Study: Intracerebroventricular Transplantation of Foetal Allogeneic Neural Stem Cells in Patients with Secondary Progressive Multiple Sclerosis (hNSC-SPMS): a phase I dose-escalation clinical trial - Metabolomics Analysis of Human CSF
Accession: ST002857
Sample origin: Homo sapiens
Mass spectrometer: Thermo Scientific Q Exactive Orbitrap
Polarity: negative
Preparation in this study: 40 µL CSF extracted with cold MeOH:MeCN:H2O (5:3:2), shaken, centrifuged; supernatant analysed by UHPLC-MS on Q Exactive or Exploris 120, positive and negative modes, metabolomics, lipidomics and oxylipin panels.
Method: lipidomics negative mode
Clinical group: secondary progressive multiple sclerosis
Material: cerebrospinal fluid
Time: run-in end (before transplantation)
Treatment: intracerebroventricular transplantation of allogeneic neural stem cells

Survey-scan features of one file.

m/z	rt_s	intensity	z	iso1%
222.9768	211	3.2e4	-	-
395.3899	211	1.9e4	-	-
144.8654	211	9.4e3	-	-
281.1251	211	7.5e3	-	-
162.9646	211	1.5e4	-	-
965.1972	211	1.2e4	-	-
596.1022	211	8.8e3	-	-
141.0523	211	8.3e3	-	-
223.1199	212	8.7e3	-	-
300.0263	212	1.1e4	-	-
190.9855	212	1.1e4	-	-
203.9905	212	9.1e3	-	-
337.2366	212	2.0e4	-	-
397.2450	212	1.1e4	-	-
167.0193	212	9.1e3	-	-
139.0503	212	9.1e3	-	-
192.1025	212	8.8e3	-	-
174.0013	213	2.3e4	-	-
233.1296	213	9.8e3	-	-
320.9550	213	9.7e3	-	-
321.0508	213	8.2e3	-	-
185.0301	213	7.7e3	-	-
548.4252	213	1.4e4	-	-
205.9973	213	1.2e4	-	-
226.1083	213	9.1e3	-	-
215.1288	213	7.8e3	-	-
215.0927	213	7.6e3	-	-
135.0553	214	9.0e3	-	-
240.1608	214	8.2e3	-	-
394.9819	214	1.8e4	-	-
244.1555	214	1.4e4	-	-
195.0772	214	1.1e4	-	-
182.0929	214	9.6e3	-	-
547.4227	215	3.3e4	-	-
203.0592	215	9.9e3	-	-
238.1450	215	8.5e3	-	-
205.1594	215	9.9e3	-	-
275.0454	216	1.1e4	-	-
242.1399	216	1.1e4	-	-
143.0816	216	1.1e4	-	-
142.0863	216	8.8e3	-	-
554.3468	216	8.5e3	-	-
159.1018	216	8.2e3	-	-
205.9614	216	1.7e4	-	-
271.2284	216	1.0e4	-	-
448.0651	216	9.7e3	-	-
247.0138	217	1.1e4	-	-
168.9134	217	7.8e3	-	-
373.0634	217	1.0e4	-	-
188.0824	217	8.5e3	-	-
205.0900	217	8.3e3	-	-
184.1337	217	8.2e3	-	-
221.0670	218	1.1e4	-	-
311.0998	218	9.0e3	-	-
357.0145	218	1.1e4	-	-
156.9801	218	9.1e3	-	-
501.0880	218	1.1e4	-	-
473.2185	218	7.9e3	-	-
618.4857	219	2.8e4	1	32
605.4469	219	1.9e4	-	-
361.9900	219	1.7e4	-	-
173.0813	219	9.7e3	-	-
221.0489	219	8.5e3	-	-
169.0862	219	1.0e4	-	-
215.0925	219	8.1e3	-	-
199.0584	219	6.6e3	-	-
214.1084	220	8.4e3	-	-
261.0296	220	7.3e3	-	-
655.5530	220	2.6e4	-	-
779.5178	220	1.1e4	-	-
286.0013	220	8.6e3	-	-
177.9812	220	7.2e3	-	-
617.4831	220	5.0e4	-	-
160.0971	220	1.1e4	-	-
233.1547	220	8.6e3	-	-
719.1503	221	7.8e3	-	-
187.1334	221	7.3e3	-	-
161.0711	222	9.3e3	-	-
425.2768	223	8.9e3	-	-
391.1919	223	6.9e3	-	-
683.5842	223	2.4e4	1	51
779.5729	223	1.1e4	-	-
755.5280	224	1.4e4	-	-
501.0881	224	8.4e3	-	-
197.9298	224	8.4e3	-	-
195.0771	224	8.0e3	-	-
678.5536	225	6.4e4	-	-
701.5414	225	5.3e4	1	67
705.5724	225	3.3e4	1	34
782.5473	225	1.1e4	-	-
674.5682	225	1.0e4	-	-
285.2712	225	8.2e3	-	-
233.1547	225	7.7e3	-	-
690.5800	225	6.8e3	-	-
679.5483	225	5.5e4	1	53
145.0860	225	9.3e3	-	-
131.0702	225	8.3e3	-	-
235.1452	225	7.8e3	-	-
704.5990	225	2.9e4	-	-
646.1320	225	1.1e4	-	-
209.0851	225	9.6e3	-	-
387.0978	225	7.9e3	-	-
689.5799	226	1.9e4	-	-
673.5639	226	1.3e4	-	-
687.5796	226	6.5e4	-	-
301.0243	226	7.7e3	-	-
175.1333	226	7.3e3	-	-
365.2190	226	7.1e3	-	-
567.0066	227	9.7e3	-	-
418.1961	227	8.7e3	-	-
184.1337	227	7.9e3	-	-
473.2189	227	7.1e3	-	-
761.5616	227	7.2e4	1	63
704.5692	227	6.1e4	-	-
187.1082	227	1.2e4	-	-
509.1188	227	1.1e4	-	-
688.5808	227	4.8e4	-	-
357.1417	227	9.1e3	-	-
139.0502	227	8.8e3	-	-
187.1334	227	6.9e3	-	-
649.0104	228	9.0e3	-	-
845.6377	228	1.3e4	1	66
581.1047	228	1.2e4	-	-
183.1021	228	1.0e4	-	-
194.0930	228	9.3e3	-	-
142.0499	228	9.1e3	-	-
729.6265	228	8.8e3	-	-
196.1087	228	6.9e3	-	-
292.0621	228	6.5e3	-	-
737.5176	229	1.1e4	-	-
152.0820	229	8.4e3	-	-
691.5657	229	1.2e4	-	-
475.3835	229	8.5e3	-	-
272.1508	229	7.9e3	-	-
524.1123	230	8.8e3	-	-
202.1444	230	7.9e3	-	-
270.2525	230	7.4e3	-	-
175.0969	230	7.3e3	-	-
445.2400	230	7.0e3	-	-
715.6110	231	1.0e5	1	57
848.6674	231	1.6e4	1	64
822.6506	231	1.2e4	-	-
238.1449	231	8.8e3	-	-
339.3272	231	7.9e3	-	-
786.6740	231	7.9e4	1	44
478.2172	231	9.6e3	-	-
202.0982	231	8.6e3	-	-
259.0675	231	6.9e3	-	-
164.0708	232	1.1e4	-	-
673.0992	232	9.4e3	-	-
131.0702	232	9.2e3	-	-
387.0979	232	8.7e3	-	-
175.1333	232	8.2e3	-	-
294.1827	232	7.6e3	-	-
282.2523	232	7.8e3	-	-
320.9975	233	7.1e3	-	-
448.0649	233	7.7e3	-	-
243.1351	233	7.3e3	-	-
222.9884	233	7.5e3	-	-
929.7690	233	7.3e3	-	-
233.1547	234	8.1e3	-	-
307.1949	234	1.1e4	-	-
159.1017	234	9.9e3	-	-
199.0458	234	9.7e3	-	-
906.6616	234	9.6e3	-	-
373.0630	234	9.5e3	-	-
823.6471	235	1.1e4	-	-
501.0881	235	8.6e3	-	-
990.8383	235	7.1e3	-	-
289.0325	235	7.0e3	-	-
860.7109	235	1.5e4	-	-
265.9473	235	9.6e3	-	-
212.9276	235	7.5e3	-	-
140.0818	235	6.8e3	-	-
821.6486	236	2.0e4	-	-
142.0499	236	8.7e3	-	-
270.2160	236	8.3e3	-	-
371.1573	236	7.3e3	-	-
197.9298	236	8.2e3	-	-
302.1977	236	6.8e3	-	-
859.7081	236	2.3e4	-	-
905.6593	236	1.2e4	-	-
259.0676	236	9.9e3	-	-
1074.8492	236	7.6e3	-	-
223.3759	237	1.4e4	-	-
160.0970	237	9.8e3	-	-
139.0502	237	7.8e3	-	-
143.0815	237	7.7e3	-	-
773.6350	237	2.3e4	1	65
413.2226	237	7.4e3	-	-
408.2683	238	1.2e4	-	-
242.1399	238	8.3e3	-	-
1098.9580	238	7.9e3	-	-
605.4468	238	6.3e3	-	-
192.0773	238	8.5e3	-	-
472.3025	238	7.8e3	-	-
221.0488	238	7.7e3	-	-
160.0607	238	7.2e3	-	-
171.1212	238	6.9e3	-	-
217.1191	239	1.7e4	-	-
234.1248	239	1.1e4	-	-
346.0121	239	6.8e3	-	-
702.3376	239	9.0e3	-	-
171.0656	239	9.0e3	-	-
301.0241	239	8.7e3	-	-
175.0969	239	8.6e3	-	-
261.0295	239	8.4e3	-	-
286.0006	239	7.9e3	-	-
259.1219	239	7.8e3	-	-
196.1087	239	7.6e3	-	-
152.0819	239	1.1e4	-	-
135.0552	239	8.3e3	-	-
289.0327	239	8.2e3	-	-
222.9884	239	8.1e3	-	-
235.1451	239	7.0e3	-	-
989.8353	240	1.1e4	-	-
233.1547	240	9.4e3	-	-
375.0430	240	8.1e3	-	-
192.8558	240	7.6e3	-	-
243.9532	240	6.9e3	-	-
205.9974	240	6.8e3	-	-
205.1594	240	9.8e3	-	-
1073.8467	240	8.9e3	-	-
194.1181	240	7.4e3	-	-
292.0618	241	9.2e3	-	-
187.1334	241	8.8e3	-	-
392.9657	241	8.1e3	-	-
285.2711	241	8.5e3	-	-
357.0145	241	8.3e3	-	-
144.0656	242	2.9e4	-	-
680.5508	242	8.7e3	-	-
991.8365	242	7.3e3	-	-
172.9934	242	8.4e3	-	-
139.0502	242	7.7e3	-	-
524.0811	243	8.3e3	-	-
226.1083	243	7.9e3	-	-
475.3836	243	7.6e3	-	-
219.1137	243	7.3e3	-	-
148.0506	243	6.9e3	-	-
270.2160	243	1.1e4	-	-
237.0288	243	6.8e3	-	-
389.2912	244	1.1e4	-	-
468.2895	244	9.6e3	-	-
170.9104	244	8.4e3	-	-
194.9812	244	7.3e3	-	-
290.9694	244	6.9e3	-	-
336.9681	244	1.0e4	-	-
215.1287	244	8.8e3	-	-
202.0982	244	8.3e3	-	-
279.1719	244	7.4e3	-	-
359.1506	244	7.3e3	-	-
242.1398	244	7.1e3	-	-
673.0996	244	8.8e3	-	-
478.2171	244	8.7e3	-	-
196.1087	244	7.5e3	-	-
222.9884	245	9.4e3	-	-
387.0979	245	8.3e3	-	-
448.0649	245	9.1e3	-	-
161.0447	245	8.3e3	-	-
188.0923	245	7.1e3	-	-
316.0754	246	9.9e3	-	-
180.0772	246	8.2e3	-	-
126.0549	246	1.1e4	-	-
220.0138	246	9.6e3	-	-
175.0870	246	8.1e3	-	-
261.0296	246	9.2e3	-	-
245.1508	246	8.6e3	-	-
240.1607	246	8.5e3	-	-
239.1588	246	8.3e3	-	-
340.2037	246	6.5e3	-	-
223.1085	247	9.4e3	-	-
393.9634	247	8.4e3	-	-
259.1220	247	8.3e3	-	-
164.9630	247	1.2e4	-	-
198.1243	247	9.2e3	-	-
215.0926	247	8.8e3	-	-
425.2766	247	6.9e3	-	-
1098.9591	248	8.8e3	-	-
199.0972	248	8.0e3	-	-
182.0929	248	7.4e3	-	-
162.0664	248	6.9e3	-	-
245.1062	248	9.8e3	-	-
146.0812	248	8.3e3	-	-
200.0925	248	7.8e3	-	-
145.0860	248	7.3e3	-	-
320.9906	248	6.3e3	-	-
189.9790	249	3.9e4	-	-
184.1337	249	8.9e3	-	-
143.0815	249	8.3e3	-	-
214.1083	249	7.9e3	-	-
160.0970	249	7.6e3	-	-
194.9812	249	8.4e3	-	-
221.0489	249	8.3e3	-	-
1073.8459	249	7.5e3	-	-
166.8347	249	7.2e3	-	-
185.0300	249	7.0e3	-	-
207.1388	249	6.6e3	-	-
147.0553	249	6.0e3	-	-
705.5719	250	1.2e4	-	-
243.1796	250	8.7e3	-	-
581.1045	250	8.5e3	-	-
279.1638	250	8.5e3	-	-
160.0607	250	8.1e3	-	-
200.1734	250	8.9e3	-	-
472.3026	250	8.0e3	-	-
139.0502	251	8.0e3	-	-
219.1136	251	7.8e3	-	-
596.1222	251	7.7e3	-	-
285.2711	251	7.6e3	-	-
188.0824	251	8.8e3	-	-
649.0103	251	7.5e3	-	-
195.9691	251	1.1e4	-	-
306.2010	251	1.0e4	-	-
194.0930	251	8.8e3	-	-
270.2160	251	7.8e3	-	-
292.0256	251	7.6e3	-	-
300.0443	251	7.3e3	-	-
232.9649	252	2.5e4	-	-
207.0107	252	1.8e4	-	-
201.1128	252	8.1e3	-	-
221.0669	252	1.2e4	-	-
717.6149	252	8.7e3	-	-
215.0925	252	7.9e3	-	-
413.2227	252	6.5e3	-	-
371.1572	253	8.9e3	-	-
160.0607	253	7.5e3	-	-
187.1334	253	7.2e3	-	-
192.8559	253	9.3e3	-	-
188.9712	253	8.1e3	-	-
175.0869	253	7.7e3	-	-
183.1020	253	7.7e3	-	-
192.0773	253	7.2e3	-	-
229.1443	253	1.0e4	-	-
199.0458	253	1.0e4	-	-
262.1563	253	9.3e3	-	-
582.3783	253	6.8e3	-	-
208.9499	254	2.4e4	-	-
173.0925	254	2.3e4	-	-
171.0768	254	1.2e4	-	-
173.0813	254	8.8e3	-	-
385.1729	254	7.0e3	-	-
188.0045	254	6.9e3	-	-
292.0619	254	6.5e3	-	-
159.0767	254	2.0e4	-	-
231.0905	254	1.1e4	-	-
468.2894	254	1.1e4	-	-
171.0656	254	8.7e3	-	-
955.8630	255	2.4e4	1	46
222.9885	255	1.1e4	-	-
454.2089	255	8.6e3	-	-
329.2886	255	5.2e4	-	-
301.0240	255	8.7e3	-	-
135.0553	255	7.6e3	-	-
166.8345	255	7.3e3	-	-
407.2659	256	4.6e4	-	-
989.8358	256	1.2e4	1	86
473.2187	256	1.1e4	-	-
509.1191	256	1.0e4	-	-
441.2535	256	9.2e3	-	-
605.4465	256	8.7e3	-	-
259.1220	256	8.5e3	-	-
243.1352	256	7.7e3	-	-
535.4062	256	1.8e4	-	-
391.1921	256	8.5e3	-	-
953.8594	256	6.0e4	1	78
227.1077	256	4.6e4	-	-
195.0771	256	9.6e3	-	-
202.0982	256	9.0e3	-	-
146.0813	256	8.5e3	-	-
330.2919	257	1.2e4	-	-
991.8359	257	8.7e3	-	-
448.0649	257	7.9e3	-	-
191.0821	257	9.0e3	-	-
425.2766	258	1.1e4	-	-
227.9731	258	9.5e3	-	-
224.0321	258	6.7e4	-	-
717.6141	258	1.3e4	-	-
275.0454	258	1.2e4	-	-
643.5771	258	1.1e4	-	-
512.3618	258	9.0e3	-	-
443.2429	259	2.1e4	-	-
471.3004	259	1.9e4	-	-
519.2969	259	1.7e4	-	-
520.3928	259	1.1e4	-	-
1016.8548	259	1.0e4	-	-
481.3024	259	9.0e3	-	-
347.9740	259	8.8e3	-	-
200.1734	259	8.5e3	-	-
166.8346	259	7.6e3	-	-
467.2871	260	3.4e4	-	-
157.9074	260	2.8e4	-	-
164.8389	260	2.0e4	-	-
170.9104	260	1.3e4	-	-
211.1337	260	1.2e4	-	-
306.2009	260	1.2e4	-	-
1098.9589	260	1.0e4	-	-
161.9128	260	9.6e3	-	-
497.1679	260	7.4e3	-	-
150.0551	260	9.9e3	-	-
301.0242	260	9.8e3	-	-
